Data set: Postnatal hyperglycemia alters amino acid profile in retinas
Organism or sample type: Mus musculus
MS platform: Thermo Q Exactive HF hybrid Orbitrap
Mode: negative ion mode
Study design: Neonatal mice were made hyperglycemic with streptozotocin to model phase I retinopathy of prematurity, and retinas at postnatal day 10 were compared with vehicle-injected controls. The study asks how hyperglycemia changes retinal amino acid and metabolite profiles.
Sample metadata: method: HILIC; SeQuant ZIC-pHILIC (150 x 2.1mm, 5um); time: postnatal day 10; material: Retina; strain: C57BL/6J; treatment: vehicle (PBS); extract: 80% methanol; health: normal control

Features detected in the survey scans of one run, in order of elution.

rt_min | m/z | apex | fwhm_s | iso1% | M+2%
5.28 | 263.0435 | 3.6e4 | 18 | - | -
5.28 | 311.0493 | 2.5e4 | 18 | - | -
5.40 | 192.0326 | 3.8e4 | 44 | - | -
5.42 | 204.0657 | 6.4e4 | 18 | - | -
5.42 | 229.1438 | 2.5e4 | 36 | - | -
5.42 | 114.0673 | 1.6e4 | 18 | - | -
5.42 | 340.0338 | 1.5e4 | 18 | - | -
5.45 | 206.0095 | 8.2e4 | 17 | - | -
5.45 | 249.9997 | 6.1e4 | 17 | - | -
5.45 | 106.0592 | 5.7e4 | 29 | - | -
5.47 | 147.0664 | 1.2e5 | 58 | - | -
5.47 | 106.0200 | 5.3e4 | 28 | - | -
5.47 | 184.0619 | 4.2e4 | 25 | - | -
5.47 | 133.0588 | 3.5e4 | 17 | - | -
5.47 | 135.0300 | 3.3e4 | 11 | - | -
5.47 | 173.0459 | 3.2e4 | 16 | - | -
5.47 | 271.9818 | 3.1e4 | 18 | - | -
5.47 | 185.0823 | 3.0e4 | 26 | - | -
5.47 | 201.0773 | 3.0e4 | 13 | - | -
5.47 | 119.0350 | 1.8e4 | 16 | - | -
5.47 | 255.0882 | 1.7e4 | 25 | - | -
5.50 | 339.9826 | 9.2e4 | 17 | 10 | 11
5.50 | 311.9743 | 4.3e4 | 18 | - | -
5.50 | 355.0248 | 3.3e4 | 13 | - | -
5.50 | 167.0138 | 1.8e4 | 8 | - | -
5.50 | 289.9924 | 1.7e4 | 17 | - | -
5.50 | 377.9461 | 1.5e4 | 17 | - | -
5.52 | 252.0871 | 6.1e4 | 24 | 14 | -
5.52 | 110.9973 | 3.1e4 | 15 | - | -
5.52 | 167.0162 | 2.7e4 | 18 | - | -
5.52 | 250.9950 | 2.1e4 | 17 | - | -
5.54 | 111.0394 | 2.9e4 | 10 | - | -
5.54 | 136.9901 | 1.8e4 | 18 | - | -
5.54 | 112.0158 | 1.6e4 | 15 | - | -
5.56 | 151.0113 | 8.2e4 | 13 | - | -
5.56 | 166.0554 | 3.7e4 | 16 | - | -
5.59 | 172.9933 | 4.1e4 | 13 | - | -
5.59 | 135.0299 | 2.3e4 | 7 | - | -
5.59 | 230.1390 | 1.6e4 | 26 | - | -
5.61 | 455.0963 | 1.5e4 | 11 | - | -
5.63 | 134.0738 | 4.3e4 | 6 | - | -
5.63 | 378.1164 | 3.2e4 | 12 | - | -
5.63 | 292.1398 | 2.5e4 | 24 | - | -
5.65 | 134.0172 | 3.8e4 | 12 | - | -
5.65 | 128.9406 | 2.4e4 | 14 | - | -
5.67 | 162.0219 | 5.8e4 | 21 | - | -
5.69 | 94.9963 | 1.9e4 | 16 | - | -
5.74 | 222.0763 | 7.8e4 | 24 | - | -
5.76 | 302.0656 | 1.3e5 | 17 | 11 | -
5.76 | 170.9958 | 4.1e4 | 45 | - | -
5.76 | 394.0353 | 3.9e4 | 21 | - | -
5.76 | 267.0865 | 2.9e4 | 17 | - | -
5.76 | 436.1946 | 2.8e4 | 17 | - | -
5.76 | 220.0389 | 2.1e4 | 17 | - | -
5.76 | 372.0533 | 2.0e4 | 24 | - | -
5.76 | 448.0399 | 1.7e4 | 28 | - | -
5.76 | 499.1592 | 1.7e4 | 24 | - | -
5.76 | 404.0333 | 1.6e4 | 24 | - | -
5.76 | 577.1500 | 1.5e4 | 17 | - | -
5.78 | 176.0376 | 5.0e4 | 20 | - | -
5.78 | 332.0608 | 4.7e4 | 22 | - | -
5.80 | 235.0752 | 2.3e4 | 21 | - | -
5.83 | 135.0430 | 1.4e5 | 21 | 5 | -
5.83 | 456.1304 | 6.2e4 | 15 | 19 | -
5.83 | 555.1680 | 5.4e4 | 15 | 18 | -
5.83 | 541.1719 | 4.1e4 | 15 | 28 | -
5.83 | 304.0627 | 3.9e4 | 21 | - | -
5.83 | 351.0747 | 2.8e4 | 20 | - | -
5.83 | 477.1770 | 2.6e4 | 20 | - | -
5.83 | 131.0701 | 2.4e4 | 56 | - | -
5.83 | 443.1350 | 2.4e4 | 15 | - | -
5.83 | 346.0151 | 1.7e4 | 21 | - | -
5.83 | 223.0747 | 1.6e4 | 11 | - | -
5.87 | 134.0736 | 8.4e4 | 21 | - | -
5.87 | 155.0450 | 3.1e4 | 21 | - | -
5.87 | 403.1159 | 2.3e4 | 18 | - | -
5.89 | 421.0909 | 3.8e4 | 16 | - | -
5.89 | 222.0182 | 3.8e4 | 20 | - | -
5.89 | 151.0058 | 2.2e4 | 20 | - | -
5.91 | 134.0178 | 8.6e4 | 20 | - | -
5.91 | 134.0071 | 7.8e4 | 20 | - | -
5.91 | 443.0727 | 2.5e4 | 17 | - | -
5.91 | 94.9628 | 2.0e4 | 22 | - | -
5.91 | 133.0107 | 1.6e4 | 16 | - | -
5.94 | 106.0200 | 4.2e4 | 21 | - | -
5.94 | 185.0823 | 2.4e4 | 12 | - | -
5.94 | 135.0300 | 2.2e4 | 53 | - | -
5.94 | 173.0459 | 2.1e4 | 8 | - | -
5.94 | 188.0931 | 1.5e4 | 24 | - | -
5.96 | 136.0183 | 1.1e5 | 18 | - | -
5.96 | 105.0446 | 8.8e4 | 26 | - | -
5.96 | 106.0593 | 3.4e4 | 23 | - | -
5.96 | 187.0616 | 3.3e4 | 16 | - | -
5.98 | 153.9932 | 5.0e4 | 21 | - | -
6.00 | 131.0351 | 1.3e5 | 5 | - | -
6.00 | 259.9582 | 4.2e4 | 21 | - | -
6.00 | 193.9859 | 4.0e4 | 22 | - | -
6.00 | 378.0721 | 2.3e4 | 13 | - | -
6.00 | 195.0323 | 2.3e4 | 20 | - | -
6.00 | 507.1818 | 1.7e4 | 16 | - | -
